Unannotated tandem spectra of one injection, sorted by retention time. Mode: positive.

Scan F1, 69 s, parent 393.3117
m/z (Th) | I
391.178 | 11
382.116 | 15
377.343 | 30
376.209 | 25
375.154 | 38
374.654 | 9
370.804 | 16
365.803 | 15
352.178 | 10
346.988 | 12
345.997 | 14
337.147 | 11
335.230 | 19
332.989 | 18
317.096 | 11
297.920 | 9
287.106 | 10
281.192 | 14
277.277 | 9
270.207 | 13
269.137 | 26
268.124 | 100
267.138 | 25
260.960 | 10
253.140 | 34
251.207 | 21
249.148 | 12
241.221 | 10
235.136 | 9
223.204 | 9
213.014 | 10
211.178 | 11
199.143 | 17
172.949 | 9
172.003 | 12
171.147 | 11

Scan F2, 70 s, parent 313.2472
m/z (Th) | I
311.130 | 34
308.121 | 35
297.198 | 66
296.993 | 24
296.294 | 31
295.152 | 100
294.105 | 38
280.272 | 29
277.209 | 37
268.835 | 22
267.319 | 37
267.131 | 52
262.084 | 28
258.274 | 29
255.897 | 25
255.300 | 44
253.915 | 32
253.141 | 22
252.069 | 59
250.959 | 22
239.288 | 60
238.178 | 57
237.178 | 40
229.865 | 33
228.072 | 32
221.130 | 37
215.164 | 62
201.080 | 24
191.209 | 30
172.084 | 37
169.991 | 22
167.022 | 22
145.176 | 51
137.053 | 23
135.094 | 42
123.137 | 27

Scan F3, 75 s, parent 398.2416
m/z (Th) | I
382.078 | 14
381.072 | 77
380.769 | 8
379.153 | 4
378.869 | 3
365.368 | 5
364.106 | 9
363.760 | 5
363.070 | 53
362.338 | 5
349.033 | 11
346.012 | 5
345.051 | 48
344.774 | 4
338.103 | 3
331.106 | 30
327.060 | 4
321.061 | 3
315.078 | 17
314.022 | 5
313.055 | 26
310.087 | 6
303.012 | 4
291.131 | 3
287.054 | 8
285.076 | 10
282.964 | 5
271.059 | 10
253.023 | 8
245.082 | 3
242.042 | 23
241.039 | 100
230.131 | 4
229.065 | 13
213.093 | 3
147.070 | 3

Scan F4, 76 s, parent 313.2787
m/z (Th) | I
297.071 | 12
295.211 | 18
295.036 | 100
293.982 | 10
293.309 | 21
288.928 | 10
285.080 | 14
283.991 | 11
277.183 | 24
276.116 | 11
271.045 | 49
267.084 | 71
257.276 | 18
257.085 | 20
255.022 | 12
254.149 | 14
250.991 | 18
239.158 | 18
228.061 | 11
227.256 | 34
227.000 | 10
223.147 | 15
213.178 | 22
211.065 | 19
205.197 | 16
200.022 | 13
196.999 | 42
171.087 | 26
165.115 | 13
147.085 | 31
145.068 | 20
135.116 | 12
121.112 | 14
120.053 | 25
113.047 | 13
103.051 | 11

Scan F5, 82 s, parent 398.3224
m/z (Th) | I
382.180 | 3
381.926 | 8
381.062 | 100
380.319 | 3
379.329 | 7
375.798 | 3
364.080 | 14
363.036 | 86
349.993 | 3
349.030 | 11
345.997 | 8
345.041 | 50
344.651 | 4
344.418 | 7
333.952 | 3
332.090 | 4
331.051 | 20
327.396 | 3
327.104 | 5
315.159 | 4
314.965 | 12
314.092 | 7
313.064 | 15
310.062 | 6
303.097 | 9
299.072 | 3
287.068 | 19
285.125 | 16
284.014 | 6
283.084 | 17
271.096 | 11
253.098 | 5
244.169 | 7
242.045 | 20
241.064 | 70
228.994 | 15

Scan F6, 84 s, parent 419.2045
m/z (Th) | I
416.772 | 7
415.860 | 9
415.240 | 8
402.772 | 28
402.130 | 22
401.195 | 100
399.898 | 29
398.147 | 21
396.899 | 14
395.900 | 10
391.835 | 18
388.021 | 7
384.772 | 8
379.366 | 11
374.218 | 11
373.897 | 13
371.178 | 15
365.178 | 44
363.398 | 16
354.991 | 12
336.225 | 19
312.335 | 12
295.084 | 18
293.101 | 12
290.959 | 8
287.022 | 11
274.210 | 17
273.022 | 13
269.209 | 8
243.178 | 9
224.959 | 9
211.038 | 13
182.000 | 8
163.053 | 22
148.961 | 20
127.013 | 22

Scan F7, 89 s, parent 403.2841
m/z (Th) | I
401.431 | 26
397.336 | 25
387.060 | 42
386.336 | 29
385.804 | 31
385.368 | 43
385.038 | 33
384.302 | 100
383.955 | 27
375.337 | 65
374.962 | 23
374.053 | 22
371.023 | 23
368.865 | 39
366.900 | 23
357.963 | 24
341.036 | 39
328.023 | 51
321.209 | 24
316.241 | 80
291.901 | 56
289.272 | 23
285.147 | 39
284.157 | 32
283.858 | 22
277.022 | 44
267.928 | 35
267.147 | 27
258.022 | 25
257.117 | 40
256.312 | 30
213.240 | 37
201.178 | 38
195.053 | 26
185.116 | 26
131.959 | 35

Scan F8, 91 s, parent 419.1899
m/z (Th) | I
417.216 | 13
416.934 | 17
409.936 | 12
402.396 | 17
402.141 | 100
401.196 | 93
400.174 | 20
399.187 | 12
393.432 | 27
393.147 | 12
385.084 | 11
384.053 | 11
381.979 | 10
378.741 | 11
376.865 | 18
373.875 | 29
371.053 | 17
356.020 | 22
353.973 | 10
335.034 | 19
332.991 | 30
330.928 | 26
330.015 | 11
329.774 | 12
317.866 | 18
314.959 | 10
299.131 | 36
293.028 | 11
278.959 | 10
275.054 | 14
261.022 | 34
212.191 | 10
177.053 | 12
167.112 | 11
148.969 | 63
136.115 | 12

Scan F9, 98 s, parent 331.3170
m/z (Th) | I
314.317 | 3
314.058 | 16
313.311 | 9
313.090 | 100
304.125 | 6
303.066 | 37
296.065 | 6
295.077 | 41
286.045 | 2
285.147 | 10
277.090 | 2
269.074 | 4
268.154 | 3
267.074 | 11
256.937 | 3
251.078 | 4
248.996 | 3
241.041 | 2
239.100 | 5
221.045 | 2
208.978 | 2
205.077 | 5
187.035 | 3
177.069 | 10
173.022 | 7
170.988 | 3
161.063 | 3
159.117 | 7

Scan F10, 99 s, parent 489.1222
m/z (Th) | I
482.743 | 4
472.871 | 3
469.970 | 4
469.564 | 6
468.488 | 3
467.765 | 7
467.409 | 6
467.156 | 19
466.838 | 39
466.471 | 23
466.216 | 17
465.922 | 98
465.309 | 4
461.017 | 8
460.709 | 3
449.097 | 9
444.197 | 4
442.927 | 5
431.005 | 3
419.997 | 13
416.008 | 4
414.943 | 5
408.854 | 4
403.868 | 5
402.939 | 17
401.971 | 38
401.154 | 4
383.876 | 11
367.984 | 5
359.966 | 5
359.030 | 20
358.010 | 100
340.174 | 3
339.961 | 4
327.155 | 5
186.961 | 9

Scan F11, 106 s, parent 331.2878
m/z (Th) | I
314.093 | 16
313.278 | 19
313.062 | 100
312.154 | 3
311.122 | 2
307.317 | 2
304.068 | 6
303.770 | 2
303.070 | 44
296.084 | 5
295.056 | 42
286.167 | 4
285.111 | 15
269.087 | 3
268.079 | 2
267.060 | 14
257.134 | 5
251.032 | 3
241.109 | 4
239.025 | 7
223.116 | 2
209.058 | 3
205.063 | 4
191.088 | 5
186.991 | 5
178.136 | 3
177.076 | 12
173.062 | 8
170.998 | 3
159.075 | 6

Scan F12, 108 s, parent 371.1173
m/z (Th) | I
356.013 | 31
354.965 | 37
354.212 | 44
353.990 | 63
353.071 | 59
352.822 | 34
352.328 | 25
351.925 | 76
351.334 | 24
351.152 | 54
350.937 | 24
348.192 | 49
347.897 | 31
341.115 | 54
340.116 | 30
333.929 | 47
333.330 | 35
326.999 | 64
309.118 | 41
307.206 | 28
307.055 | 100
267.179 | 54
265.045 | 32
259.075 | 46
255.264 | 25
247.991 | 36
242.999 | 27
242.178 | 60
240.888 | 60
227.178 | 38
223.053 | 42
215.146 | 42
204.959 | 25
146.998 | 32
129.068 | 76
111.029 | 77

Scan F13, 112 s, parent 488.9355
m/z (Th) | I
472.119 | 11
471.058 | 9
470.008 | 5
467.666 | 7
467.466 | 8
467.210 | 5
466.914 | 35
466.656 | 17
466.392 | 14
466.023 | 79
464.160 | 8
463.902 | 7
463.420 | 6
460.927 | 10
452.974 | 5
444.087 | 6
443.048 | 8
420.900 | 7
420.295 | 6
414.986 | 6
408.953 | 7
402.902 | 7
401.941 | 34
401.652 | 5
401.115 | 13
398.201 | 5
383.882 | 9
359.071 | 18
357.995 | 100
356.114 | 13
348.022 | 5
327.263 | 8
303.053 | 7
220.022 | 5
212.083 | 5
195.132 | 6

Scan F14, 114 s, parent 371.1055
m/z (Th) | I
369.147 | 59
366.772 | 31
356.991 | 20
355.201 | 26
354.991 | 52
353.960 | 87
353.094 | 35
352.275 | 33
351.399 | 22
351.250 | 39
350.981 | 24
346.366 | 34
326.184 | 54
310.159 | 24
309.176 | 49
306.988 | 44
306.178 | 18
302.116 | 35
291.178 | 27
288.241 | 23
273.272 | 28
271.074 | 29
263.129 | 26
259.172 | 38
258.932 | 36
254.122 | 20
253.897 | 24
251.115 | 21
240.823 | 60
236.170 | 28
223.183 | 19
203.234 | 26
171.053 | 31
162.115 | 21
147.011 | 25
129.031 | 100

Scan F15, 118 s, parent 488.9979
m/z (Th) | I
472.990 | 17
471.447 | 20
471.084 | 28
469.881 | 27
469.198 | 23
468.339 | 21
467.869 | 15
467.179 | 43
466.869 | 27
466.444 | 47
466.066 | 38
465.895 | 99
449.023 | 17
448.397 | 17
445.877 | 17
444.025 | 19
443.082 | 14
442.790 | 21
427.968 | 16
427.068 | 17
422.874 | 18
419.829 | 23
402.991 | 30
401.981 | 60
394.243 | 16
388.117 | 24
383.876 | 16
383.329 | 23
361.180 | 26
360.805 | 31
357.961 | 100
357.051 | 23
355.940 | 16
354.928 | 27
291.834 | 24
239.928 | 14

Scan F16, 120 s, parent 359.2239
m/z (Th) | I
357.053 | 5
342.187 | 28
341.303 | 100
340.139 | 10
339.202 | 4
335.839 | 4
329.900 | 5
322.979 | 7
314.041 | 11
313.049 | 56
308.969 | 6
299.195 | 4
297.127 | 10
295.084 | 6
287.211 | 10
284.967 | 4
283.933 | 5
282.039 | 4
281.066 | 73
270.992 | 6
269.003 | 4
267.138 | 5
265.058 | 9
255.271 | 5
253.069 | 18
246.054 | 6
245.073 | 12
244.065 | 10
243.076 | 32
240.988 | 9
239.058 | 13
233.116 | 5
228.026 | 7
211.008 | 5
178.150 | 4
134.999 | 4

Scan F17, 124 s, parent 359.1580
m/z (Th) | I
342.966 | 8
342.219 | 27
341.266 | 100
340.178 | 8
339.205 | 16
335.995 | 6
327.964 | 7
325.693 | 9
325.066 | 4
313.081 | 31
312.047 | 7
299.166 | 10
298.182 | 14
297.904 | 7
294.959 | 5
282.135 | 4
281.974 | 10
281.059 | 55
277.244 | 9
273.835 | 8
266.240 | 8
259.022 | 4
257.169 | 6
252.980 | 12
247.278 | 4
244.007 | 8
243.021 | 21
241.084 | 5
238.991 | 8
217.053 | 4
214.241 | 6
211.017 | 4
175.084 | 11
171.991 | 6
167.928 | 8
137.084 | 5

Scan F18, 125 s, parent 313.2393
m/z (Th) | I
297.144 | 18
295.233 | 59
295.014 | 28
294.060 | 25
285.082 | 36
279.292 | 40
278.084 | 27
276.991 | 17
267.207 | 100
258.213 | 15
257.222 | 28
255.964 | 36
253.284 | 28
252.053 | 20
251.059 | 19
243.086 | 18
239.112 | 55
237.227 | 62
231.055 | 21
229.156 | 28
227.111 | 35
219.068 | 12
213.235 | 13
201.108 | 12
199.890 | 21
195.147 | 33
186.991 | 18
184.860 | 31
171.160 | 34
162.991 | 23
151.116 | 12
136.942 | 18
122.084 | 34
111.084 | 20
109.093 | 26
103.098 | 23

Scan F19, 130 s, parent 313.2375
m/z (Th) | I
297.086 | 39
296.239 | 35
295.228 | 82
295.023 | 38
293.178 | 12
284.210 | 16
277.139 | 23
272.932 | 36
268.178 | 21
267.101 | 100
257.178 | 48
256.961 | 18
253.892 | 43
253.063 | 48
236.115 | 22
227.147 | 91
222.987 | 26
219.053 | 15
217.024 | 33
215.147 | 26
205.085 | 17
199.918 | 25
198.960 | 27
196.928 | 37
187.991 | 21
187.094 | 22
185.147 | 27
181.129 | 21
175.084 | 27
172.178 | 29
159.053 | 75
155.053 | 19
127.048 | 27
123.105 | 47
120.991 | 33
107.022 | 17

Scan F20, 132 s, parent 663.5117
m/z (Th) | I
661.274 | 6
654.522 | 4
647.395 | 5
645.193 | 6
644.130 | 6
643.902 | 9
643.022 | 5
636.867 | 4
632.473 | 5
628.954 | 6
627.780 | 4
626.818 | 8
618.986 | 9
615.037 | 6
608.348 | 22
607.435 | 28
607.280 | 100
599.785 | 6
594.828 | 8
589.304 | 5
570.873 | 7
567.741 | 5
555.178 | 4
553.339 | 9
552.448 | 7
552.244 | 25
551.870 | 4
551.317 | 73
529.991 | 6
497.116 | 10
496.249 | 14
495.577 | 5
495.211 | 26
468.241 | 4
455.772 | 4
402.836 | 5

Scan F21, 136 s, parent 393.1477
m/z (Th) | I
376.763 | 12
376.240 | 20
375.221 | 11
373.212 | 14
372.841 | 6
364.866 | 7
359.115 | 7
356.993 | 7
355.214 | 6
352.866 | 7
336.209 | 10
323.272 | 10
322.207 | 12
309.179 | 6
279.246 | 6
278.896 | 7
269.127 | 32
268.073 | 100
267.182 | 20
263.085 | 8
262.022 | 7
260.177 | 11
255.134 | 6
253.143 | 13
252.084 | 6
251.059 | 7
248.991 | 9
241.274 | 8
223.209 | 7
211.043 | 10
198.014 | 8
181.121 | 9
171.114 | 7
168.039 | 15
167.028 | 21
149.012 | 35

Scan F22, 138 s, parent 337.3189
m/z (Th) | I
322.209 | 4
321.360 | 18
321.021 | 8
319.971 | 7
319.212 | 18
319.017 | 100
317.938 | 14
316.772 | 5
314.385 | 11
307.867 | 4
303.288 | 3
286.053 | 8
280.055 | 4
277.991 | 4
276.870 | 11
253.942 | 4
249.897 | 5
231.240 | 4
225.107 | 9
224.084 | 4
223.095 | 7
222.001 | 46
210.209 | 3
207.928 | 4
207.076 | 17
205.990 | 3
202.928 | 13
198.053 | 4
189.928 | 8
184.990 | 3
181.022 | 4
163.119 | 21
161.084 | 3
139.116 | 6
132.039 | 12
114.143 | 4

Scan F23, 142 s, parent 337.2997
m/z (Th) | I
321.993 | 18
321.267 | 13
320.052 | 21
319.106 | 100
318.105 | 20
311.115 | 10
305.173 | 9
302.180 | 10
295.100 | 19
294.866 | 8
292.090 | 9
291.897 | 8
290.998 | 9
287.915 | 11
285.116 | 9
277.061 | 17
261.116 | 14
254.740 | 14
250.271 | 9
248.990 | 10
247.964 | 8
247.191 | 13
239.936 | 13
237.053 | 13
235.959 | 8
226.022 | 10
223.119 | 11
221.961 | 76
207.256 | 14
206.991 | 46
203.098 | 16
197.957 | 10
177.116 | 10
176.022 | 16
174.063 | 20
129.928 | 10

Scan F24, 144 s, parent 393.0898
m/z (Th) | I
389.436 | 11
388.335 | 15
379.754 | 23
376.216 | 23
375.219 | 17
364.340 | 8
364.084 | 8
349.048 | 10
345.163 | 14
339.997 | 12
337.117 | 13
332.803 | 11
292.215 | 8
291.023 | 13
289.288 | 12
282.116 | 11
278.992 | 34
270.070 | 9
269.146 | 35
268.200 | 14
268.084 | 100
267.305 | 9
267.123 | 26
263.084 | 8
260.903 | 14
260.134 | 8
249.108 | 8
241.241 | 10
227.172 | 19
199.131 | 22
174.187 | 9
166.949 | 27
148.996 | 45
134.109 | 17
121.085 | 15
113.117 | 18

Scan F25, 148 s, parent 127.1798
m/z (Th) | I
109.251 | 9
109.094 | 100

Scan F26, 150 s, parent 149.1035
m/z (Th) | I
149.005 | 100

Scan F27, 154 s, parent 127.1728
m/z (Th) | I
109.100 | 100

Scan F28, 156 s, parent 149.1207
m/z (Th) | I
128.897 | 100

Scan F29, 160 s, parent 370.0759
m/z (Th) | I
364.303 | 9
356.276 | 9
355.078 | 9
354.111 | 10
353.013 | 26
352.710 | 16
351.157 | 19
350.089 | 13
342.336 | 15
322.061 | 13
312.086 | 8
306.963 | 8
292.053 | 12
291.283 | 8
287.209 | 9
281.256 | 20
280.978 | 18
279.811 | 9
274.772 | 9
272.062 | 8
269.050 | 20
266.716 | 24
263.748 | 17
259.050 | 19
258.178 | 9
251.806 | 14
244.982 | 44
243.960 | 100
242.937 | 10
241.039 | 8
228.146 | 8
225.897 | 11
199.043 | 16
197.920 | 15
189.022 | 9
135.054 | 8

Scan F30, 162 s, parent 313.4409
m/z (Th) | I
296.771 | 43
296.209 | 26
293.991 | 46
286.178 | 54
279.183 | 74
277.191 | 67
269.264 | 59
267.145 | 100
258.022 | 56
256.031 | 49
253.241 | 36
251.157 | 47
250.961 | 80
240.965 | 41
238.147 | 29
231.183 | 37
228.189 | 46
227.160 | 90
211.990 | 42
211.116 | 29
207.024 | 38
205.053 | 62
202.131 | 34
199.174 | 61
198.240 | 37
189.147 | 72
186.147 | 82
169.897 | 82
161.022 | 26
149.084 | 77
137.173 | 71
125.053 | 33
121.084 | 44
113.022 | 52
110.115 | 44
109.135 | 33

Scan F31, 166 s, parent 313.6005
m/z (Th) | I
310.126 | 21
309.806 | 70
303.209 | 14
297.245 | 100
295.168 | 97
288.741 | 27
285.150 | 19
283.095 | 20
280.931 | 28
279.254 | 23
277.959 | 16
277.178 | 20
269.928 | 16
268.959 | 21
267.137 | 32
257.073 | 18
255.902 | 15
254.036 | 40
253.136 | 38
252.106 | 19
238.930 | 21
231.182 | 74
229.013 | 30
227.960 | 16
227.136 | 60
214.161 | 15
213.803 | 33
213.200 | 52
211.897 | 16
209.058 | 17
202.021 | 14
192.178 | 18
188.056 | 31
187.162 | 21
181.083 | 17
123.083 | 20

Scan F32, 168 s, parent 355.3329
m/z (Th) | I
341.053 | 64
339.211 | 100
338.024 | 60
337.277 | 24
337.086 | 84
335.991 | 28
331.720 | 24
330.337 | 37
327.084 | 25
325.005 | 44
323.116 | 20
315.741 | 42
314.991 | 37
312.240 | 44
310.990 | 65
310.039 | 28
306.368 | 28
299.018 | 34
294.875 | 57
291.975 | 48
279.926 | 34
268.242 | 35
266.948 | 27
263.897 | 52
255.988 | 38
251.085 | 29
240.053 | 39
238.836 | 60
238.022 | 56
237.095 | 21
216.957 | 73
202.991 | 25
198.054 | 48
193.084 | 26
187.053 | 32
171.178 | 33

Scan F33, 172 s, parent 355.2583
m/z (Th) | I
347.149 | 45
339.057 | 26
337.823 | 27
337.109 | 100
336.181 | 41
335.979 | 33
328.054 | 19
324.928 | 16
323.116 | 15
320.872 | 16
319.710 | 10
319.049 | 25
318.085 | 9
310.336 | 18
309.991 | 8
308.176 | 17
290.147 | 10
288.084 | 27
283.011 | 14
280.089 | 13
267.966 | 8
267.022 | 10
263.183 | 9
263.028 | 15
245.170 | 11
225.082 | 41
221.116 | 15
216.897 | 16
214.959 | 13
206.085 | 8
202.016 | 18
191.244 | 8
190.084 | 9
159.989 | 9
140.928 | 10
138.865 | 8

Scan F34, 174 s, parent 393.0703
m/z (Th) | I
376.416 | 34
376.137 | 50
375.195 | 13
375.000 | 22
374.212 | 27
373.864 | 32
372.994 | 17
372.243 | 14
357.046 | 20
351.120 | 16
347.332 | 22
336.236 | 25
330.030 | 13
329.022 | 12
319.042 | 18
315.883 | 13
309.200 | 13
293.085 | 15
290.159 | 29
282.147 | 12
279.164 | 39
269.058 | 35
268.129 | 100
267.118 | 22
265.023 | 17
252.991 | 12
251.144 | 12
227.272 | 19
215.958 | 13
212.147 | 17
187.022 | 14
166.979 | 43
150.959 | 12
149.076 | 58
134.024 | 11
112.991 | 13

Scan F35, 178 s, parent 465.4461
m/z (Th) | I
462.491 | 96
458.517 | 49
449.150 | 97
447.866 | 39
447.254 | 62
446.050 | 36
445.053 | 33
436.206 | 33
429.043 | 83
428.119 | 46
421.006 | 87
419.838 | 42
419.032 | 89
417.979 | 68
405.022 | 61
403.865 | 71
402.821 | 51
402.054 | 56
401.006 | 57
386.928 | 95
379.897 | 33
370.959 | 49
347.022 | 41
335.991 | 40
333.108 | 71
332.110 | 73
329.928 | 34
329.392 | 48
319.153 | 42
297.178 | 37
267.148 | 50
262.803 | 43
238.990 | 38
191.022 | 100
159.084 | 81
136.053 | 32

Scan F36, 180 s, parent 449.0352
m/z (Th) | I
432.095 | 20
431.781 | 6
431.099 | 100
430.298 | 3
430.143 | 5
429.209 | 4
428.516 | 5
428.246 | 5
427.318 | 3
421.347 | 9
419.988 | 5
417.143 | 6
413.091 | 11
411.793 | 4
411.393 | 3
403.842 | 3
401.022 | 3
390.117 | 8
387.993 | 4
386.021 | 3
385.054 | 14
384.035 | 5
377.906 | 5
375.995 | 4
370.028 | 7
368.209 | 5
348.990 | 5
341.304 | 3
335.005 | 10
334.084 | 7
328.048 | 6
312.890 | 7
310.084 | 3
307.960 | 3
293.053 | 4
225.928 | 5

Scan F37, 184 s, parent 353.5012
m/z (Th) | I
350.389 | 25
342.871 | 15
340.210 | 22
339.006 | 9
338.210 | 13
337.198 | 48
336.233 | 28
335.128 | 68
334.081 | 100
332.115 | 8
331.335 | 8
329.822 | 18
322.053 | 20
311.151 | 14
309.109 | 14
308.054 | 35
307.195 | 50
306.710 | 12
294.022 | 10
284.951 | 11
275.709 | 22
266.937 | 8
263.805 | 24
263.022 | 18
259.022 | 12
253.124 | 25
226.178 | 25
214.986 | 22
211.928 | 18
201.053 | 11
196.115 | 18
174.959 | 8
159.143 | 14
139.115 | 11
109.104 | 11
108.064 | 23

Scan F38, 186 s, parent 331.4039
m/z (Th) | I
328.248 | 3
316.115 | 3
315.001 | 6
314.322 | 25
313.927 | 3
313.178 | 100
312.281 | 3
297.112 | 3
295.059 | 11
289.048 | 6
285.709 | 3
285.105 | 8
281.017 | 12
278.053 | 3
273.240 | 2
272.167 | 6
270.981 | 9
268.074 | 3
267.008 | 5
263.088 | 2
258.894 | 3
257.115 | 3
252.948 | 5
248.143 | 4
241.040 | 6
239.006 | 5
235.017 | 3
229.070 | 4
226.962 | 3
219.959 | 2
219.032 | 3
216.044 | 3
215.004 | 37
212.128 | 3
211.038 | 3
199.130 | 5

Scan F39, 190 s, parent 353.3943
m/z (Th) | I
344.094 | 26
337.115 | 28
336.113 | 98
335.179 | 100
334.995 | 25
334.113 | 90
333.147 | 38
332.040 | 70
326.709 | 40
321.138 | 51
320.928 | 27
316.012 | 43
310.299 | 29
309.072 | 56
307.969 | 47
307.134 | 43
299.072 | 40
292.036 | 45
291.150 | 22
289.072 | 55
288.022 | 37
286.086 | 29
284.964 | 50
278.023 | 21
269.178 | 39
251.116 | 28
236.084 | 21
235.209 | 32
232.959 | 31
226.110 | 26
225.147 | 50
220.054 | 43
216.897 | 22
215.073 | 37
200.023 | 37
151.116 | 26

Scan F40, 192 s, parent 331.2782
m/z (Th) | I
314.772 | 5
314.271 | 8
313.995 | 7
313.300 | 27
313.060 | 100
312.005 | 4
308.782 | 4
303.031 | 3
299.065 | 8
296.063 | 4
295.069 | 30
285.099 | 14
281.030 | 11
271.003 | 10
267.046 | 4
259.013 | 8
257.036 | 5
256.022 | 4
254.983 | 6
252.977 | 10
245.141 | 10
239.025 | 10
236.996 | 4
235.003 | 12
229.135 | 4
226.939 | 5
225.057 | 7
219.138 | 4
216.008 | 13
215.025 | 59
214.013 | 4
213.049 | 4
211.042 | 6
200.972 | 5
189.113 | 4
187.053 | 4

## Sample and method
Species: Fungi
Acquired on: amaZon X
Preparation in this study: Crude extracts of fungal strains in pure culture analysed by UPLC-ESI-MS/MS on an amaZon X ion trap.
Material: crude extract of pure fungal culture
Method: UPLC-ESI-MS/MS, amaZon X
Setting: root endosphere isolate
Title: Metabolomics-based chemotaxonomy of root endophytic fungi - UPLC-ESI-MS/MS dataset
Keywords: Endophytes, Fungi
